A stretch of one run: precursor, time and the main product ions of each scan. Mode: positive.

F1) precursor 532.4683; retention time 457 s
       MZ       int
   72.994        28
  119.059        45
  122.069        47
  255.104        30
  276.257       105
  277.257        38
  365.098        42
  529.372        38
  530.318        36
  532.466       999

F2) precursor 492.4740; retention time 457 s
       MZ       int
  105.041       178
  154.991        74
  250.234       161
  252.252       151
  264.254       999
  265.257       297
  282.267        74
  489.335        82
  489.388       108
  490.338        71

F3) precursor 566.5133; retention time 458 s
       MZ       int
  259.227       109
  264.252        41
  272.245       142
  273.249        37
  276.255       999
  277.259       251
  294.266       130
  368.307        82
  530.488        44
  548.503        36

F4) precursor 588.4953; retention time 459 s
       MZ       int
  570.480         7
  588.496       999

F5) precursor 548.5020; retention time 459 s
       MZ       int
  105.041        48
  108.052        46
  133.076        54
  259.227       130
  260.232        45
  272.243       105
  276.255       999
  277.258       254
  294.267        96
  350.293        46

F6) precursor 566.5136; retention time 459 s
       MZ       int
  108.053        39
  133.076        39
  247.227        43
  259.227        97
  272.244       152
  276.255       999
  277.258       236
  294.267        98
  368.307        55
  530.490        46

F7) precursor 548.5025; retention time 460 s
       MZ       int
  147.092        41
  259.228       121
  264.255        55
  272.246       119
  276.256       999
  277.258       184
  294.266       102
  350.297        45
  368.308        47
  530.493        47

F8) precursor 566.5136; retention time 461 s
       MZ       int
   95.055        43
   96.051        50
  135.092        49
  259.228       110
  272.244       136
  276.256       999
  277.257       214
  294.266       103
  368.307        50
  530.490        49

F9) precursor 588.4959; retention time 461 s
       MZ       int
   76.042        22
  122.071        25
  123.017        15
  137.035        16
  137.072        25
  175.087        19
  181.061        25
  268.247        16
  568.524        18
  588.496       999

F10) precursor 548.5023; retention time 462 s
       MZ       int
   69.001       161
  105.042       199
  115.049       176
  123.015       184
  272.246       184
  276.253       999
  294.262       221
  545.334       148
  545.411       304
  546.461       158

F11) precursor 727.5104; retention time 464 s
       MZ       int
  115.085        44
  173.134       101
  185.114        30
  585.487       105
  626.522        45
  685.436       215
  686.438        88
  724.509        29
  725.532        40
  727.511       999

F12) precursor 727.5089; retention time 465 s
       MZ       int
  115.085        66
  173.133        65
  185.114        25
  585.485        91
  586.485        39
  608.391        27
  608.523        27
  685.441       165
  686.443        68
  727.510       999

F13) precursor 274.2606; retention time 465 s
       MZ       int
   88.047        72
  106.058       123
  117.044        40
  203.067        30
  205.084        39
  230.123        60
  230.232        41
  256.248       135
  257.248        30
  274.260       999

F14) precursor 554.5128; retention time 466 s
       MZ       int
  252.253       286
  253.257        46
  264.255       999
  265.258       209
  266.262        24
  282.267       140
  283.269        40
  506.490        26
  518.489        51
  536.499        22

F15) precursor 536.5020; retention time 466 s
       MZ       int
  252.254       251
  253.258        51
  262.240        55
  264.255       999
  265.257       191
  266.264        20
  282.266       159
  283.271        27
  518.490        29
  534.487        34

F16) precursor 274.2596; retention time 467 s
       MZ       int
   70.032        43
   88.045        64
  106.058        72
  117.042        38
  205.084        35
  218.091        41
  230.232        51
  254.232        92
  256.247       116
  274.260       999

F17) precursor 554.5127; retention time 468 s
       MZ       int
  252.253       256
  253.257        54
  264.254       999
  265.258       198
  266.263        18
  282.266       138
  283.268        33
  506.490        20
  518.490        39
  519.491        18

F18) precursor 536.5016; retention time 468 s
       MZ       int
  252.254       272
  253.256        66
  262.237       178
  263.240        26
  264.254       999
  265.258       250
  280.250        44
  282.265       145
  283.270        24
  534.483        60

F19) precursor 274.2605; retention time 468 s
       MZ       int
   70.032        38
   88.044       117
  102.062        46
  105.043        39
  106.057       110
  230.128        39
  254.231        60
  256.249       166
  257.253        43
  274.260       999

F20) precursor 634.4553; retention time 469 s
       MZ       int
   80.916       114
  576.495       999
  577.499       474
  578.500        46
  585.530        50
  631.489       153
  631.558        30
  632.348        30
  632.480        48
  632.563        43

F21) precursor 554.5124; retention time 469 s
       MZ       int
  252.254       257
  253.256        48
  264.254       999
  265.257       216
  266.262        30
  282.265       152
  283.271        29
  518.491        38
  551.630        88
  552.633        35

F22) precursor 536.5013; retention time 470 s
       MZ       int
  105.041       121
  250.237       158
  252.254       305
  262.239       999
  263.241       213
  264.254       765
  265.258       210
  280.250       223
  282.265       381
  534.483       201

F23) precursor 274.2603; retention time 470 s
       MZ       int
   88.043        56
   93.041        28
  102.062        39
  105.042        56
  106.057       139
  215.096        25
  218.091        28
  254.230        70
  256.249        97
  274.260       999

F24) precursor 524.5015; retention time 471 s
       MZ       int
  238.238        24
  250.238       227
  251.242        54
  252.254       125
  264.254       999
  265.259       177
  268.250        35
  282.267       117
  283.271        23
  506.488        23

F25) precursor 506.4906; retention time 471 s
       MZ       int
   83.054        32
  105.041        31
  250.238       256
  251.237        29
  252.253       113
  264.255       999
  265.259       208
  268.249        50
  282.267       138
  283.274        30

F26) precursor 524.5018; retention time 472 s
       MZ       int
  250.238       229
  251.241        56
  252.254       115
  253.257        28
  264.254       999
  265.258       197
  268.250        32
  282.266       137
  283.271        30
  522.597        30

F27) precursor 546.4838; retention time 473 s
       MZ       int
  123.015        50
  149.107        22
  197.060        29
  251.110        24
  267.112        21
  487.388        21
  501.347        22
  543.333        32
  543.390        24
  546.484       999

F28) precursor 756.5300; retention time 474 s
       MZ       int
  115.084        50
  173.133       125
  184.053       272
  214.135        36
  599.505       114
  600.502        54
  601.520       106
  671.524        67
  753.517        34
  756.532       999

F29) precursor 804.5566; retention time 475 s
       MZ       int
  146.958       999
  599.500       247
  621.488       788
  622.492       298
  623.499       227
  745.480       602
  746.483       208
  747.497       188
  801.587       328
  804.558       639

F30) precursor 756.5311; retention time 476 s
       MZ       int
  115.085        61
  173.132        72
  184.054       349
  575.497        33
  599.508       103
  600.508        41
  601.518        76
  603.531        38
  671.519        45
  756.533       999

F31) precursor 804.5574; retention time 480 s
       MZ       int
  146.957       999
  599.504       360
  621.486       775
  622.487       293
  623.497       333
  745.483       686
  746.481       271
  801.584       708
  802.588       532
  804.557       759

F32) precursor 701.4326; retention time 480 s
       MZ       int
  228.132        29
  601.521        23
  603.530        18
  645.367       999
  646.372       427
  647.378       115
  680.655        18
  698.603        23
  699.591        33
  701.428        35

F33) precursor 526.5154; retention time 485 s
       MZ       int
  242.233       418
  252.256       143
  256.250       214
  266.269       419
  267.277       116
  270.264       150
  284.281       752
  285.284       186
  508.504       999
  509.508       471

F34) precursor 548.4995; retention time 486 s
       MZ       int
  123.016        28
  164.060        37
  176.044        34
  209.064        32
  298.348        26
  545.335        43
  545.400        52
  546.353        25
  546.481        28
  548.499       999

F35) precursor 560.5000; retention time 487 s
       MZ       int
  123.014        13
  127.049         9
  137.031         8
  185.100         9
  195.079        12
  221.097         9
  282.265         9
  539.498         8
  557.454        10
  560.501       999

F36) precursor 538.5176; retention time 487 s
       MZ       int
  252.255       105
  253.257        16
  256.248        27
  264.254       999
  265.257       188
  266.262        16
  282.266       185
  283.270        42
  502.494        14
  520.502        26

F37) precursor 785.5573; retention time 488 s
       MZ       int
  115.085        24
  173.131        34
  184.053       999
  185.058        61
  560.497        57
  561.502        24
  739.423        25
  782.571       140
  783.574        86
  785.555       329

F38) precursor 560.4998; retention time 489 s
       MZ       int
  197.060         6
  307.137         5
  501.283         6
  501.359         5
  557.434         5
  557.492         7
  558.445         8
  558.491         7
  560.500       999

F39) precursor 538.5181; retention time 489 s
       MZ       int
   95.055        12
  252.254       125
  253.256        18
  256.247        30
  264.254       999
  265.258       206
  266.262        22
  282.266       174
  283.272        40
  520.505        31

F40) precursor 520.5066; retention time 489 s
       MZ       int
   95.055        27
  104.079        18
  184.057        22
  252.253       103
  256.248        30
  264.255       999
  265.257       247
  266.259        18
  282.267       153
  517.378        24

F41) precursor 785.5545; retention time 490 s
       MZ       int
  173.132        22
  184.053       999
  185.057        84
  186.057        19
  560.499        40
  599.501        19
  739.431        21
  782.569        81
  783.578       104
  785.556       248

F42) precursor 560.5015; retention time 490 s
       MZ       int
  104.078        26
  118.060        26
  137.033        33
  181.084        29
  197.060        28
  293.156        29
  310.296        38
  335.168        30
  557.394        37
  560.504       999

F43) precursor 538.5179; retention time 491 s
       MZ       int
  252.255       117
  256.251        60
  264.255       999
  265.258       213
  277.131        36
  282.266       306
  283.269        85
  499.271        31
  520.508        34
  536.613        51

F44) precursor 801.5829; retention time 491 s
       MZ       int
  146.956        99
  184.051       137
  242.041        43
  599.501        47
  621.485       146
  639.497       115
  640.494        40
  745.483       141
  746.482        31
  801.583       999

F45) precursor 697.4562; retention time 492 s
       MZ       int
   80.916       431
  194.083       230
  364.276       222
  432.326       169
  575.501       335
  576.506       186
  597.485       432
  639.499       999
  640.500       476
  695.464       268

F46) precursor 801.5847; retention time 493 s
       MZ       int
  146.958        81
  184.055        58
  599.498        40
  621.489        83
  622.493        32
  623.497        45
  639.500       139
  745.480        80
  799.639        39
  801.583       999

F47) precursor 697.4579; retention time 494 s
       MZ       int
   80.916       238
   82.914       150
  158.055       128
  194.084       142
  364.273       206
  432.324       145
  575.504       231
  597.485       200
  639.497       999
  640.499       437

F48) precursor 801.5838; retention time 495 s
       MZ       int
  146.960       176
  184.054        53
  242.037        63
  599.503        43
  621.481        98
  622.491        51
  639.498       237
  745.481        97
  800.056        37
  801.581       999

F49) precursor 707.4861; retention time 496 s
       MZ       int
   90.024        43
   90.946        22
  495.263        35
  551.327        67
  552.328        23
  607.393        47
  639.496       999
  640.500       480
  641.503       105
  663.452        39

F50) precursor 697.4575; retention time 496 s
       MZ       int
   80.916       194
   82.913       130
  340.274       125
  364.277       178
  432.323       147
  575.503       183
  597.488       217
  639.495       999
  640.504       410
  695.458       202

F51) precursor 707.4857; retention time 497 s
       MZ       int
   90.947        54
  495.263        64
  551.329        88
  607.388        76
  608.390        38
  639.495       999
  640.500       556
  641.504       124
  663.453        54
  664.452        62

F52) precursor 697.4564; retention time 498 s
       MZ       int
   80.917       230
  340.275       152
  364.275       114
  575.500       280
  576.507       129
  597.481       338
  598.488       173
  639.495       999
  640.501       590
  695.465       152

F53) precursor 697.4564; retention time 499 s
       MZ       int
   80.916       243
  364.278       109
  432.326       129
  575.504       233
  576.504       124
  597.485       310
  639.497       999
  640.498       374
  641.500       119
  695.464       158

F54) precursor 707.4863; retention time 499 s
       MZ       int
  337.263        39
  495.261        59
  496.260        34
  551.326        93
  607.392        73
  608.398        31
  639.496       999
  640.500       471
  641.506       117
  663.454        76

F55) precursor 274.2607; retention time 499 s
       MZ       int
   88.045        36
   91.023        37
  102.062        53
  105.042        34
  106.057        80
  230.120        36
  254.231        30
  256.247       139
  257.250        32
  274.261       999

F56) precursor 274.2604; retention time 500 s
       MZ       int
   88.045        88
  105.042        34
  106.056        51
  191.070        47
  231.128        33
  254.233        33
  255.237        38
  256.249       257
  257.254        33
  274.260       999

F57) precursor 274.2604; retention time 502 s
       MZ       int
   88.042        72
   91.025        59
  106.057        83
  205.088        41
  212.221        49
  230.124        83
  230.232        55
  254.232        39
  256.247       134
  274.260       999

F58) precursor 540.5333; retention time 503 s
       MZ       int
  256.249       542
  257.252       147
  266.269       433
  267.276       140
  284.282       887
  285.289       162
  302.295       153
  522.521       999
  523.526       294
  540.528       174

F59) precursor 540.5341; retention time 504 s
       MZ       int
  256.248       498
  266.269       361
  267.272       109
  284.282       707
  285.285       160
  302.294       138
  504.516        82
  522.522       999
  523.526       329
  540.533        97

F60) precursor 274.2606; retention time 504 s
       MZ       int
   70.032        43
   88.045       105
   89.048        42
  102.061        57
  106.058       114
  254.233        67
  255.238        47
  256.248        91
  257.251        34
  274.260       999

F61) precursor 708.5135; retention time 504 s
       MZ       int
  439.198       113
  495.263       802
  496.266       282
  551.327       920
  552.330       337
  607.391       999
  608.394       423
  663.455       760
  664.461       411
  665.456        95

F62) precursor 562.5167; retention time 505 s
       MZ       int
  193.026        14
  197.065        17
  282.264        20
  293.121        16
  559.326        14
  559.416        15
  559.516       371
  560.385        36
  560.519       212
  562.515       999

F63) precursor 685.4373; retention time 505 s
       MZ       int
  562.513        13
  685.438       999

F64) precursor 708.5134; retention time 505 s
       MZ       int
  439.198       127
  495.262       706
  496.268       289
  551.328       999
  552.330       377
  607.390       914
  608.394       458
  663.456       693
  664.456       342
  665.462        91

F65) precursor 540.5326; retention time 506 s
       MZ       int
  256.249       582
  257.253        95
  266.271       434
  267.273        79
  284.281       771
  285.285       191
  302.292       151
  504.507       159
  522.523       999
  523.523       443

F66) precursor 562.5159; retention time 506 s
       MZ       int
  121.033        24
  158.945        26
  176.045        37
  211.075        32
  251.109        25
  282.266        51
  559.386        70
  559.515       456
  560.518       276
  562.515       999

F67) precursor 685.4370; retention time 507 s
       MZ       int
  685.437       999

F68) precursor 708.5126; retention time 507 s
       MZ       int
  439.198       144
  495.262       887
  496.266       315
  551.326       999
  552.330       374
  607.390       958
  608.394       498
  663.454       838
  664.458       421
  665.460       103

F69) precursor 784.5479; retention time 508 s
       MZ       int
  105.041       530
  122.070       612
  124.061       592
  184.053       999
  551.328       237
  552.331       129
  607.391       254
  608.399       169
  663.453       198
  664.456       197

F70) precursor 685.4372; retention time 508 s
       MZ       int
  685.437       999

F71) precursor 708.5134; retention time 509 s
       MZ       int
  439.197       143
  495.263       830
  496.264       278
  551.327       942
  552.331       388
  607.391       999
  608.394       424
  663.454       740
  664.458       384
  665.461        98

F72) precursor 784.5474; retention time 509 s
       MZ       int
  105.041       758
  122.070       810
  124.060       655
  184.053       999
  495.262       203
  551.326       280
  607.391       335
  608.395       226
  663.456       358
  664.460       213

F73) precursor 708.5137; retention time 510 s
       MZ       int
  439.198       166
  495.263       851
  496.266       296
  551.326       999
  552.330       411
  607.391       949
  608.394       467
  609.399        94
  663.454       768
  664.458       407

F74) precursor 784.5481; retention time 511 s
       MZ       int
  105.041       916
  122.070       999
  124.061       757
  184.053       889
  495.263       238
  551.327       324
  607.390       407
  608.396       240
  663.455       429
  664.457       237

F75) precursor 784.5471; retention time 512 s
       MZ       int
  105.041       514
  122.070       655
  124.061       539
  184.053       999
  495.264       166
  551.328       235
  607.389       251
  608.395       148
  663.454       240
  664.458       110

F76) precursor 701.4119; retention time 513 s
       MZ       int
  133.992        55
  176.047        56
  600.492        69
  607.483        74
  698.409        67
  698.571        93
  698.608       100
  699.419        55
  699.572       138
  701.409       999

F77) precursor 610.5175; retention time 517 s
       MZ       int
  123.014        39
  134.977        37
  176.045        43
  282.268        51
  283.272        55
  307.144        37
  310.298        99
  328.246        60
  367.155        42
  610.519       999

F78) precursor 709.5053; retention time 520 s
       MZ       int
  495.262       207
  551.324       192
  552.327        92
  607.390       221
  608.390        75
  641.514       999
  642.513       460
  643.512        96
  663.453       210
  664.457        80

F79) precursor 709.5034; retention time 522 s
       MZ       int
  495.259       140
  496.266        71
  551.326       170
  552.335        68
  607.392       206
  608.395        71
  641.512       999
  642.514       471
  643.515       111
  663.453       128

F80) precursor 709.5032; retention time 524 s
       MZ       int
   90.947        33
  325.202        41
  495.263       102
  551.325        95
  552.328        37
  607.390        94
  641.513       999
  642.515       462
  643.522       127
  663.456       107

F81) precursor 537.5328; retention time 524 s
       MZ       int
  251.106        13
  256.248        21
  281.283       145
  282.267       999
  283.269       203
  284.290        18
  299.292       196
  300.296        30
  311.281        13
  537.533        31

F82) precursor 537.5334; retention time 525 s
       MZ       int
  281.281       233
  282.267       999
  283.270       157
  284.281        34
  299.294       219
  300.298        63
  311.282        61
  499.269        32
  535.316        32
  537.536        28

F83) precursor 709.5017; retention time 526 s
       MZ       int
   90.946        32
  495.265        55
  551.325       104
  552.339        42
  607.394        83
  608.392        25
  641.513       999
  642.516       391
  643.520        80
  663.455        49

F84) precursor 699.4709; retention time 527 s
       MZ       int
   80.915       275
   82.914       141
  237.106        83
  576.515       155
  598.492       117
  599.512        81
  641.512       999
  642.518       448
  643.515       115
  697.642       238

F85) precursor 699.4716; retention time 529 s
       MZ       int
   80.916       328
   82.915       110
  123.016       116
  576.512       109
  577.507       101
  598.486       166
  641.512       999
  642.515       311
  696.485        88
  697.646       228

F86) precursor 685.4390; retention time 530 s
       MZ       int
   90.947        39
  282.268        31
  615.497       405
  616.502       103
  617.512        44
  666.635        45
  683.342        28
  683.591        41
  683.634        45
  685.438       999

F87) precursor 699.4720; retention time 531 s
       MZ       int
   80.916       213
   82.913       134
  598.495        59
  599.505       125
  641.511       999
  642.512       344
  643.518        80
  696.473        63
  697.586        75
  697.643       158

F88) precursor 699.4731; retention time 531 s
       MZ       int
   80.917       302
   82.914       130
  598.484        74
  599.492        69
  641.515       999
  642.516       443
  643.516        91
  697.489        57
  697.580        64
  697.655       104

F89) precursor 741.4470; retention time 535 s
       MZ       int
  124.911        50
  142.924        55
  461.198       428
  462.202        81
  463.199        14
  599.510        17
  738.522        16
  738.623        16
  739.428        17
  741.447       999

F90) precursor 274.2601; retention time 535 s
       MZ       int
   88.045        89
  102.061        74
  106.057       116
  178.058        37
  203.066        29
  218.090        37
  230.123        45
  256.250       172
  272.311        31
  274.260       999

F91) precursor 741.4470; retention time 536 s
       MZ       int
  124.911        50
  142.924        45
  461.199       393
  462.204        59
  463.206        17
  599.502        11
  639.492        10
  738.621        14
  739.428        15
  741.445       999

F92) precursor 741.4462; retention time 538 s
       MZ       int
  124.912        67
  142.923        46
  461.199       424
  462.203       107
  463.212        12
  639.501        10
  640.496         8
  739.423         9
  739.618         9
  741.447       999

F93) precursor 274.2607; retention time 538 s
       MZ       int
   88.045        74
  106.057       107
  117.043        32
  205.053        29
  230.125        98
  230.233        46
  254.228        29
  256.248       139
  257.252        33
  274.260       999

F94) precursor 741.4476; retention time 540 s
       MZ       int
  124.911        77
  142.924        58
  461.200       441
  462.202        93
  463.210        25
  599.507        13
  600.509         7
  639.498        12
  739.427         7
  741.447       999

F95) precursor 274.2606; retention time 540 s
       MZ       int
   91.024        41
  102.063        72
  105.040        35
  106.057        78
  218.088        38
  230.126        81
  230.232        83
  254.232        34
  256.247       218
  274.260       999

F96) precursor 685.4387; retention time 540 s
       MZ       int
  252.256        43
  264.251        66
  282.265       183
  283.267        83
  300.277       149
  547.464        51
  648.630        75
  666.643       238
  667.645        60
  685.437       999

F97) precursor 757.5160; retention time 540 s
       MZ       int
   95.056        60
  154.986        49
  184.053       127
  263.223       127
  264.228        40
  337.263        60
  599.502       999
  600.509       478
  601.512       119
  671.522        77

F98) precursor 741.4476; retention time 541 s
       MZ       int
  124.912        70
  142.924        76
  461.201       456
  462.204       129
  463.210        17
  599.499        11
  639.498        16
  640.497         9
  738.624         8
  741.447       999

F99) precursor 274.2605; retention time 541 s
       MZ       int
   88.044        44
  100.045        50
  102.062        51
  105.043        35
  106.059        88
  107.057        43
  230.125        41
  254.231        98
  256.248       117
  274.260       999

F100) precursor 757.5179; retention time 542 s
       MZ       int
  154.987        73
  184.053       120
  245.210        55
  263.223       151
  264.225        50
  337.264        90
  599.503       999
  600.507       543
  601.510        82
  671.520       100

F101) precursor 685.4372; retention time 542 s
       MZ       int
  264.260        66
  282.265       290
  283.267        58
  300.279        98
  547.469        86
  648.630        52
  649.629        43
  666.639       295
  667.641        82
  685.438       999

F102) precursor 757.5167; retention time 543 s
       MZ       int
   95.056        57
  109.073        49
  154.989        63
  184.053       120
  263.223       150
  337.263       115
  599.504       999
  600.507       431
  601.510       115
  671.526        61

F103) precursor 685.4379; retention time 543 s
       MZ       int
  264.254       139
  265.237        45
  282.265       316
  283.272        56
  300.279       130
  547.473       115
  648.633        58
  649.627        45
  666.638       174
  685.438       999

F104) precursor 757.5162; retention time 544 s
       MZ       int
   95.056        60
  109.073        46
  154.988        61
  184.053       160
  263.223       124
  337.264        96
  599.504       999
  600.506       538
  601.510        94
  671.532        55

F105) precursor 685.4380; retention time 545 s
       MZ       int
  264.256        73
  282.267       203
  300.277        87
  547.473       132
  548.477        65
  666.643       148
  667.634        89
  683.428        54
  683.624        50
  685.438       999

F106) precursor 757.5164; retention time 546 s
       MZ       int
  123.092        60
  163.985        65
  184.053       175
  263.223       191
  337.262        98
  599.504       999
  600.506       466
  601.508        69
  621.487        70
  671.523       105

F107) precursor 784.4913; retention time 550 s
       MZ       int
  167.959        58
  184.053       999
  185.057        59
  207.979        46
  325.200        57
  439.217        71
  504.243        72
  599.501        54
  782.573        50
  784.490       883

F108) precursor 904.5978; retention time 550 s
       MZ       int
  188.072        64
  220.021        78
  286.057        59
  304.068        76
  326.051        97
  599.504        97
  600.507        63
  601.519       999
  602.523       494
  603.531       176

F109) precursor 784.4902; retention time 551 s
       MZ       int
  167.958        58
  184.053       999
  185.057        55
  207.980        67
  325.200        49
  439.216        63
  504.243        68
  599.505        37
  782.572        58
  784.491       731

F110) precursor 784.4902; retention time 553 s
       MZ       int
  167.958        60
  184.053       999
  185.056        53
  185.971        34
  207.980        97
  325.202        56
  439.217        65
  504.242        78
  782.573        50
  784.490       805

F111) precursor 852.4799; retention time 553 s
       MZ       int
  167.958        24
  325.201        18
  439.214        26
  504.241        31
  599.505        18
  784.490       999
  785.492       505
  786.495       146
  787.498        27
  849.673        25

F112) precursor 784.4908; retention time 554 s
       MZ       int
  167.958        73
  184.053       999
  185.056        55
  185.970        39
  207.979        86
  325.201        68
  439.216        84
  504.243        74
  782.571        67
  784.490       855

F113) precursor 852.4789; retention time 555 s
       MZ       int
  167.959        34
  226.934        22
  325.201        22
  439.224        31
  504.240        41
  505.246        21
  784.490       999
  785.493       461
  786.498       111
  787.510        26

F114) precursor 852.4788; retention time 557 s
       MZ       int
  167.958        35
  184.053        51
  439.216        39
  504.242        54
  599.507        30
  784.490       999
  785.494       515
  786.495       116
  787.498        28
  852.488        29

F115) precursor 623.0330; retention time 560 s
       MZ       int
  393.964       101
  413.972        70
  415.967        77
  455.981       148
  475.991       140
  477.985       264
  540.005       761
  541.006        79
  558.013       256
  623.033       999

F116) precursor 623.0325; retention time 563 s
       MZ       int
  393.963       162
  413.969        95
  415.967        86
  455.983       171
  475.990       203
  477.986       291
  540.005       828
  541.008       101
  558.015       273
  623.032       999

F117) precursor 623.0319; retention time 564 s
       MZ       int
  393.963       145
  413.970       104
  415.966       110
  455.980       163
  475.990       169
  477.985       293
  540.004       800
  541.008        85
  558.015       275
  623.032       999

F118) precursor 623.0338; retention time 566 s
       MZ       int
  393.963       158
  413.970       127
  415.969       117
  455.984       168
  475.989       165
  477.984       376
  540.003       907
  541.006       115
  558.014       291
  623.031       999

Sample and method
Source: Amanita gemmata
Mass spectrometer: impact HD
This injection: setting: wild collected, mushroom festival, rural; material: mushroom fruiting body tissue; extract: methanol
Study: Mount Pisgah Mushrooms 2019 Samples
